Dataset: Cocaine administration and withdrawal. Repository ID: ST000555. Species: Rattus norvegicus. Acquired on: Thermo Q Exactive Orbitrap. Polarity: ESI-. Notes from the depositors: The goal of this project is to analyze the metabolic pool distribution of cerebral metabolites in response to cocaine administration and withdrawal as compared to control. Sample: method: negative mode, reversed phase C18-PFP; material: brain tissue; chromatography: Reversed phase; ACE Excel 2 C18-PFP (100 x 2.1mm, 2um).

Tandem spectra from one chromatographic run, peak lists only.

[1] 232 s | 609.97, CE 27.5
596.77	1000
597.82	483
594.13	464
600.04	375
595.05	234
591.39	232
588.09	145
595.96	120
593.45	115
599.04	111

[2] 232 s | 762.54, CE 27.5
746.77	1000
747.53	674
744.07	594
739.57	544
751.40	407
750.26	342
742.38	329
743.15	105
735.92	93
735.01	81

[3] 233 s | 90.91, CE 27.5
90.96	1000
70.93	53
58.93	44
88.87	23

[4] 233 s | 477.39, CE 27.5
391.34	1000
415.29	700
459.27	466
392.40	190
416.27	166
460.32	125
233.08	30
433.31	27
462.73	20
343.44	19

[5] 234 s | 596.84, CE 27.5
585.93	1000
584.77	311
578.50	259
581.30	167
577.11	96
563.54	88
423.44	81
580.36	75
573.97	64
545.03	63

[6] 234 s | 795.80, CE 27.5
755.61	1000
765.21	760
775.21	759
785.93	744
781.61	678
780.72	653
779.89	651
771.78	608
775.98	564
759.54	402

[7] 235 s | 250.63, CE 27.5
96.88	1000
78.84	177
206.89	171
232.98	131
179.16	102
231.95	89
136.98	71
235.28	61
178.51	48
219.22	41

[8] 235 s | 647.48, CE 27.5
635.69	1000
631.12	460
614.37	386
606.92	343
628.14	162
592.33	157
615.05	141
637.78	128
618.18	104
604.26	91

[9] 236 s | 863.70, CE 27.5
847.99	1000
853.71	465
841.69	381
837.81	333
847.34	264
843.54	176
844.31	141
809.52	137
851.77	127
799.50	123

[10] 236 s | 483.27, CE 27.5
304.01	1000
305.15	140
159.96	43
464.15	14

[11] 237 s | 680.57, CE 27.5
669.29	1000
661.79	74
664.80	30
423.42	18

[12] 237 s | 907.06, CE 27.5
891.37	1000
892.58	629
896.93	547
886.94	350
876.67	225
882.23	217
887.75	196
897.59	177
895.25	157
883.05	140

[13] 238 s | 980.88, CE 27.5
757.23	1000
785.70	1000
721.61	344
786.65	317
784.90	257
880.65	207
750.18	206
758.16	180
742.44	145
843.01	122

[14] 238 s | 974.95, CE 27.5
958.98	1000
965.05	659
954.82	191
953.54	107
955.77	101
952.60	99
959.87	82
956.87	71
962.39	63
901.38	58

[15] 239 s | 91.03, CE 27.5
90.99	1000
70.96	84
58.96	52
88.86	31

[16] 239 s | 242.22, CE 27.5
225.00	1000
181.16	609
226.14	122
182.27	62
197.13	45
198.17	31
198.96	31
223.08	16
213.02	13
206.81	11

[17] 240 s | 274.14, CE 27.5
230.10	1000
231.13	107
200.05	96
250.95	17
228.81	12
256.24	12
254.45	10

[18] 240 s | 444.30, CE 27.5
400.27	1000
426.20	881
315.21	601
314.21	501
425.58	286
427.28	278
401.38	191
127.99	175
225.11	171
145.97	142

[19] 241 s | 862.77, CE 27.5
818.42	1000
844.80	262
766.13	236
850.84	236
819.39	168
812.43	151
487.32	141
839.55	124
472.50	95
838.94	84

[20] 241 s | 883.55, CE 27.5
752.36	1000
753.41	362
708.49	42
632.44	35
673.35	30
839.36	25
542.33	22
536.37	22
709.54	19
560.31	13

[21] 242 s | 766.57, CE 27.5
756.40	1000
741.75	992
751.45	920
725.78	729
735.46	680
752.18	676
745.77	671
750.13	500
736.15	370
687.21	222

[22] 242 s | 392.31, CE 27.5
317.20	1000
318.30	204
374.29	164
348.38	39
375.30	25
330.24	16
376.16	13
335.28	10

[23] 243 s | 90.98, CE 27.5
91.00	1000
70.89	72
58.99	35
88.97	27

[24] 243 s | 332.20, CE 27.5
245.12	1000
211.07	122
246.20	56
167.20	55
286.98	29
120.02	27
313.29	20
212.09	17

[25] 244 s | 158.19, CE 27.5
158.22	1000
139.15	1
127.97	1
113.99	1

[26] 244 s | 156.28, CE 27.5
156.18	1000
111.11	18
124.83	10
137.15	9

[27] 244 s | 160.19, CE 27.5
159.13	1000
160.18	172

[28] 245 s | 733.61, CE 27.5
722.82	1000
715.37	206
712.01	117
723.63	48
716.08	30
702.77	24
687.86	21
713.95	17
716.72	17
690.13	15

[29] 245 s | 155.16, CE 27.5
155.13	1000
137.06	22
110.98	19
127.03	9
112.13	8
136.00	8
122.96	5
101.96	5

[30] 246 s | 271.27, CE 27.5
253.07	1000
209.12	736
254.18	163
210.24	114
226.31	19
227.07	19

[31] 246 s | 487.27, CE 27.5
469.13	1000
470.35	438
324.13	387
332.13	127
390.29	103
410.17	91
459.95	73
311.31	60
429.77	49
290.96	42

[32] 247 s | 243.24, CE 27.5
78.88	1000
225.09	55
181.02	19
227.08	14
197.48	13

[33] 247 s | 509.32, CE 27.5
491.28	1000
389.24	325
492.26	317
473.31	130
390.38	73
474.18	61
447.19	26
509.09	12

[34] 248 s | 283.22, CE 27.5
221.19	1000
265.21	463
222.22	98
266.28	67

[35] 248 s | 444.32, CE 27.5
400.17	1000
426.25	332
314.25	270
401.34	200
225.02	149
427.27	140
315.18	104
181.08	101
425.37	75
382.14	73

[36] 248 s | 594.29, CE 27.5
576.28	1000
496.37	563
514.32	358
577.40	271
497.41	145
515.40	98
478.45	28
528.27	27

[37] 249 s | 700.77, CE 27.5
686.15	1000
676.11	539
679.94	112
681.16	20
682.12	19
656.13	18
687.22	13
657.78	12
580.72	12

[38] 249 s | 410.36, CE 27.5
392.15	1000
281.15	709
128.02	191
393.27	169
282.20	116
366.27	83
367.28	54
305.30	42
146.14	17
402.07	16

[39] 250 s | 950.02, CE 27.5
933.80	1000
935.01	625
939.56	462
940.48	381
925.34	244
919.18	215
929.11	183
919.99	141
935.80	130
933.09	102

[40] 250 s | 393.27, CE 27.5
313.26	1000
314.35	168
321.80	20
375.09	15

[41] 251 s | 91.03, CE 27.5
90.85	1000
71.00	78
58.99	36
89.00	23

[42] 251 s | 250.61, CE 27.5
96.95	1000
206.39	819
179.07	409
137.05	330
207.36	296
233.00	284
188.86	198
180.07	195
205.28	190
148.11	169

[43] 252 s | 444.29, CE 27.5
426.19	1000
400.27	573
315.27	399
414.28	312
128.01	285
427.21	242
382.04	165
146.12	149
399.51	147
314.51	146

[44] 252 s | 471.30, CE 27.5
396.27	1000
427.34	416
453.40	403
409.28	396
356.30	247
352.35	239
397.34	179
454.40	158
428.26	147
410.31	131

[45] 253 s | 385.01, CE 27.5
305.06	1000
306.05	199
341.34	20

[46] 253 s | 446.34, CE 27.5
428.24	1000
402.27	412
273.22	249
429.32	246
127.95	237
317.19	111
146.02	93
403.45	93
274.31	49
384.39	46

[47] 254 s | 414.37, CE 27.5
396.39	1000
339.24	890
352.32	749
370.35	513
397.36	241
321.28	198
340.26	192
353.28	155
371.33	152
357.30	150

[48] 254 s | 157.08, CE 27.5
157.02	1000
113.06	74
139.00	52
128.98	18
111.07	17
112.28	16
97.78	13
95.01	10
137.95	8
139.92	6

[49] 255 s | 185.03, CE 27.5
140.96	1000
185.12	736
167.10	694
88.94	514
166.40	323
115.01	285
96.83	263
123.06	200
113.91	132
156.93	116

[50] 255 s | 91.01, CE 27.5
90.94	1000
70.90	62
58.95	56
88.96	24
74.98	7

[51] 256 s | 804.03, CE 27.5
779.59	1000
789.27	824
773.42	536
784.01	385
789.96	341
794.01	281
788.03	279
783.32	259
763.21	249
763.85	226

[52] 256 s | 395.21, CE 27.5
376.67	1000
350.67	841
377.56	611
323.33	302
314.35	271
372.80	199
264.89	198
259.35	185
351.99	164
378.20	156

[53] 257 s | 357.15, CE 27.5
339.28	1000
321.28	226
340.32	220
277.24	154
295.24	41
322.34	40
313.14	24
312.41	14
278.29	12

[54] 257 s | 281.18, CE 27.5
263.15	1000
237.06	15

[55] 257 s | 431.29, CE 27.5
159.95	1000
304.07	377
160.98	131
387.23	102
413.03	83
386.15	58
368.94	52
388.15	51
400.14	49
243.86	49

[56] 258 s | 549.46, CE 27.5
463.44	1000
487.39	586
531.37	459
488.43	238
464.36	234
532.42	152
505.25	39
415.31	31
386.44	26
506.11	24

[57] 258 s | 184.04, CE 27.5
139.11	1000
88.95	545
165.04	515
167.12	291
109.01	208
166.13	176
140.13	147
152.92	122
141.16	117
125.04	98

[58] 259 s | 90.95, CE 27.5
91.08	1000
71.00	41
59.00	38
88.90	32

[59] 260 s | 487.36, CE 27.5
469.11	1000
442.20	866
383.17	775
289.30	753
457.50	667
468.20	521
443.03	499
459.78	354
345.24	327
446.12	318

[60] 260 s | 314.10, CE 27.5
270.16	1000
183.07	217
272.88	164
269.35	118
227.06	101
273.97	49
274.94	35
246.82	25
271.29	23
192.18	23

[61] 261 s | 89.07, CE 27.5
88.93	1000
88.02	67

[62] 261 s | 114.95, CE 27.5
114.98	1000
70.99	79
97.01	19

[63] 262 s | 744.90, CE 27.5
735.09	1000
728.77	66
699.65	43
697.20	28
733.05	24
703.92	21
491.32	19
609.44	16
709.71	15
731.71	14

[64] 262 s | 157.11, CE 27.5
156.99	1000
138.73	68
112.99	60
112.14	19
124.99	14
98.97	11
113.92	9
126.02	9
129.07	8
126.96	7

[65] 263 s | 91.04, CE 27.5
91.05	1000
70.99	73
59.03	49
88.99	32

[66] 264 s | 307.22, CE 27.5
259.19	1000
261.14	832
262.23	195
260.33	176
289.20	75
263.09	61
279.19	53
233.26	45
290.19	30
245.24	30

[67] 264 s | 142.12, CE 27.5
142.17	1000
101.02	57
127.04	36
123.04	29
113.27	28
96.95	27
70.87	18
99.00	17
132.99	15
85.89	12

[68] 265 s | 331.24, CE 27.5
287.13	1000
269.09	662
313.16	362
243.30	249
161.87	182
288.14	177
270.20	103
314.13	64
244.34	56
253.24	50

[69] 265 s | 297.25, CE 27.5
235.13	1000
279.18	523
236.17	184
280.22	78
278.02	49
209.97	40
281.04	37
253.31	26

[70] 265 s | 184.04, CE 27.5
139.00	1000
88.96	659
165.04	646
108.95	270
140.02	234
152.76	201
101.11	164
141.05	153
69.04	144
166.18	129

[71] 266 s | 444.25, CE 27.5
426.33	1000
146.03	852
315.24	670
400.35	575
128.01	542
427.30	497
271.27	348
425.55	264
316.32	157
401.30	157

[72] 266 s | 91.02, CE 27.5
91.06	1000
70.90	63
88.91	54
58.97	44

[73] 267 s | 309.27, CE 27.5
247.13	1000
291.10	555
248.21	185
292.20	125
265.09	46
198.05	16
139.05	16
273.30	11
266.24	10

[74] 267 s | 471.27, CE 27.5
453.28	1000
452.39	621
427.21	279
341.36	248
153.98	248
454.16	248
408.14	235
357.13	223
426.05	199
328.02	144

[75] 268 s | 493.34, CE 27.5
475.18	1000
476.25	416
373.47	156
449.23	93
474.31	89
493.72	72
471.75	62
448.37	57
374.33	41
462.42	38

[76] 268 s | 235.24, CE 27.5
220.28	1000
190.98	506
78.87	484
216.85	464
219.55	334
212.86	260
178.21	218
177.25	119
165.98	101
218.49	92

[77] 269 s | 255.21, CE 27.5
255.23	1000
211.15	709
237.21	498
210.16	318
209.16	260
212.01	222
226.09	213
183.01	206
223.13	185
236.06	182

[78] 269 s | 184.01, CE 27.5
139.00	1000
164.97	404
89.02	385
140.04	209
108.97	203
69.10	126
101.06	103
166.15	94
137.13	53
123.08	52

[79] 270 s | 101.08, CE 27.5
100.93	1000
56.98	146

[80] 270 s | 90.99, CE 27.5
90.97	1000
70.97	59
58.97	44
88.87	31

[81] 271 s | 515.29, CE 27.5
497.23	1000
498.31	285
411.26	273
412.39	67
393.37	31
355.37	20
513.31	19
515.32	13
394.39	11

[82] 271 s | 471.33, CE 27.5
453.17	1000
454.27	222
427.16	87
194.99	61
449.96	43
426.27	38
358.29	23
331.37	23
161.93	21
439.05	20

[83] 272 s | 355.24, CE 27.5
307.02	1000
309.20	999
337.17	943
311.24	797
310.36	333
312.39	260
305.14	235
308.17	224
338.07	206
281.10	206

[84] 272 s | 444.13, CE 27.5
426.30	1000
400.27	982
146.03	461
314.25	292
128.00	257
427.26	223
271.14	214
315.23	202
401.20	174
225.06	166

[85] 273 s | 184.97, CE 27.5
167.06	1000
141.13	898
185.17	562
88.98	506
156.65	213
97.14	177
165.96	158
139.06	151
68.93	150
113.14	127

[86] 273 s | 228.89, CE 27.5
188.84	1000
211.05	771
185.01	515
183.13	428
184.31	356
229.19	157
169.10	113
140.95	73
166.92	72
145.23	46

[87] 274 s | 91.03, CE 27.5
91.00	1000
70.93	79
58.89	53
88.93	16

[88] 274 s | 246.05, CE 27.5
218.10	1000
132.96	288
207.00	214
219.12	138
182.05	77
202.08	47
146.90	44
203.02	43
159.97	30
133.98	22

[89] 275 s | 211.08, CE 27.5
154.03	1000
167.00	472
148.05	50
146.09	16

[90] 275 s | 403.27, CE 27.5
223.28	1000
384.27	233
385.09	209
178.82	147
142.88	140
224.27	135
335.15	119
371.04	109
360.20	107
358.02	93

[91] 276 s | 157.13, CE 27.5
157.05	1000
112.93	17
139.09	14

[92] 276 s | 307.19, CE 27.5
289.15	1000
290.27	62
263.06	27
245.10	22

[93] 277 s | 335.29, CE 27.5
294.97	1000
275.18	361
317.28	199
187.13	151
273.26	135
257.33	122
291.36	86
316.17	79
290.31	78
299.21	57

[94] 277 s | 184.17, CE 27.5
138.95	1000
165.14	820
141.05	380
88.93	319
166.98	224
124.99	174
140.06	165
101.04	136
97.13	130
111.06	111

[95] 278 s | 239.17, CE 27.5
221.13	1000
128.94	720
195.13	131
223.03	59
222.19	57
154.93	42
83.00	40
177.05	37
137.19	23
111.07	22

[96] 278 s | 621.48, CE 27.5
535.43	1000
559.47	701
603.45	507
536.49	267
560.45	222
604.49	154
577.41	29
487.48	21
305.23	21
377.13	18

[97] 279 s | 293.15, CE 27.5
236.19	1000
221.13	235

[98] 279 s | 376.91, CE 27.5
315.01	1000
358.76	88
293.23	41
354.34	11

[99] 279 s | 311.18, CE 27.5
249.27	1000
293.22	447
250.23	84
294.18	39
267.34	16

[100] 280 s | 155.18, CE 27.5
154.98	1000
127.06	102
137.01	66
111.00	43
110.08	23
146.06	17
135.80	13
141.13	8
125.85	7
83.03	6
